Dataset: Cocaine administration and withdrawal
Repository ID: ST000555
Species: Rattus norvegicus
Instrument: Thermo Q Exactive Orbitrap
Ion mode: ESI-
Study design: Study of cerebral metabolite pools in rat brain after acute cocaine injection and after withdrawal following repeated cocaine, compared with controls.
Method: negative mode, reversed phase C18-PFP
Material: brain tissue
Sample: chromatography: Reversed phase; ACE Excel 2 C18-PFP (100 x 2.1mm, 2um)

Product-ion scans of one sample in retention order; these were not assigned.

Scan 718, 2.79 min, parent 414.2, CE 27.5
282.3  5 / 337.4  12 / 338.1  37 / 339.1  6 / 355.1  100 / 356.2  8 / 369.2  15 / 370.3  5 / 396.2  10 / 397.2  11

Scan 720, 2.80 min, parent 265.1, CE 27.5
160.0  24 / 171.9  12 / 178.0  13 / 191.0  14 / 192.9  100 / 194.0  24 / 205.9  15 / 223.1  64 / 237.0  51 / 250.0  20

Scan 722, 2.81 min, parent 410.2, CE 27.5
127.9  26 / 219.1  12 / 263.1  45 / 264.1  8 / 281.1  92 / 282.2  16 / 366.3  10 / 391.4  12 / 392.2  100 / 393.3  18

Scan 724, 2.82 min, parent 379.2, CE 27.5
217.0  100 / 218.1  5 / 334.1  6 / 335.1  4 / 361.2  5

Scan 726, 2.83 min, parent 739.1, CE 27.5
645.8  7 / 646.6  7 / 699.1  27 / 708.2  100 / 708.9  15 / 710.2  10 / 717.7  8 / 721.1  98 / 722.0  14 / 730.0  69

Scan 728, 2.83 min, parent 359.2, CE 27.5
151.0  15 / 190.0  23 / 207.0  100 / 341.4  7 / 342.1  86 / 343.1  6

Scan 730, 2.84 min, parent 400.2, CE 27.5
190.0  11 / 191.9  80 / 194.0  5 / 195.0  4 / 207.0  32 / 326.3  4 / 381.3  6 / 383.1  100 / 384.3  7

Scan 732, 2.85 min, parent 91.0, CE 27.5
59.0  6 / 70.9  7 / 89.0  3 / 90.9  100

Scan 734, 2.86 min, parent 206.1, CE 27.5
161.2  15 / 162.0  100

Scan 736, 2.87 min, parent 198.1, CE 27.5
181.0  100

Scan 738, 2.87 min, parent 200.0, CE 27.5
182.0  27 / 182.9  100

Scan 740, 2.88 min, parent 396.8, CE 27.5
198.0  100
